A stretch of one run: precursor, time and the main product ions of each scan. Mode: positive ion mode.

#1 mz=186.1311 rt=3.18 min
strong (>30%): 163.115 145.104 95.016 93.037 79.022
medium (5-30%): 107.053 77.006 75.027 62.991 61.011

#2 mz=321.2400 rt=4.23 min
strong (>30%): 321.239
weak (<5%): 263.200 222.886 145.102 123.081 70.034 61.040

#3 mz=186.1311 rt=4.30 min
strong (>30%): 163.115 95.016 93.037 79.022
medium (5-30%): 163.002 145.104 84.960 77.006 75.027 61.011

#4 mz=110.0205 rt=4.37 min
strong (>30%): 87.005
medium (5-30%): 105.003 96.010 77.999 68.953
weak (<5%): 100.025 82.074 82.066 72.938 67.055

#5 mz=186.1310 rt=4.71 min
strong (>30%): 163.115 95.017 93.037 79.022
medium (5-30%): 163.003 145.105 107.053 84.960 75.027 61.011

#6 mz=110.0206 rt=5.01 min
strong (>30%): 87.005
medium (5-30%): 96.010 77.999 68.953
weak (<5%): 105.004 100.025 82.074 80.058 72.938 68.058

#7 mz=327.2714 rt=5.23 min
strong (>30%): 327.272 95.017 77.006
weak (<5%): 309.262 123.042 109.102 97.102 95.086 81.070 69.071

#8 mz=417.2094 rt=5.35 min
strong (>30%): 417.210
medium (5-30%): 387.198 327.178 255.121 145.061 137.058 124.960 123.042 97.065 69.071

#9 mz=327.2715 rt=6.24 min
strong (>30%): 327.272 95.016 77.006
medium (5-30%): 309.260
weak (<5%): 131.052 117.037 109.101 97.102 95.086 55.055

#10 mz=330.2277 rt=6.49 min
strong (>30%): 239.113 171.014 153.004
medium (5-30%): 307.212 289.201 223.118 221.102 155.019 97.013 95.016

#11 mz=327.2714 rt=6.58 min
strong (>30%): 327.271 95.016 77.006
medium (5-30%): 309.262
weak (<5%): 117.037 97.102 95.086 83.086 81.070 69.071

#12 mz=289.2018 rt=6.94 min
strong (>30%): 171.014
medium (5-30%): 239.113 221.103 155.019 153.003
weak (<5%): 223.119 137.009 83.086

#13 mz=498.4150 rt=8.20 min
strong (>30%): 171.014 153.003
medium (5-30%): 475.401 391.305 239.113 221.102 155.019
weak (<5%): 407.302 137.009

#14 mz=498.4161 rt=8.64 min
strong (>30%): 171.014 153.004
medium (5-30%): 475.400 391.306 239.113 221.103 155.019 137.009
weak (<5%): 223.118 91.889

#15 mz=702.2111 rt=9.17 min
strong (>30%): 359.030 355.070 299.062 285.009 223.064 91.058 73.047
medium (5-30%): 225.043 167.055 149.045

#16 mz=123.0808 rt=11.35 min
strong (>30%): 123.081
medium (5-30%): 82.053
weak (<5%): 95.086

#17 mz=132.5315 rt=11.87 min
strong (>30%): 117.960 98.008 89.003
medium (5-30%): 97.010 88.005
weak (<5%): 118.968 115.964 100.025 100.015 79.997

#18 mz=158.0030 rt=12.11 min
strong (>30%): 125.003 106.992 97.008
medium (5-30%): 78.998
weak (<5%): 158.003 129.979 116.962 102.092 75.936

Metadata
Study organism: Homo sapiens
Mass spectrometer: Q Exactive
Preparation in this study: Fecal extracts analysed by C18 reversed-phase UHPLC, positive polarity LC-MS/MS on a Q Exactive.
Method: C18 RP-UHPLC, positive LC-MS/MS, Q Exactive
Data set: SEED - Hyperbaric Follow-Up Nov 2020
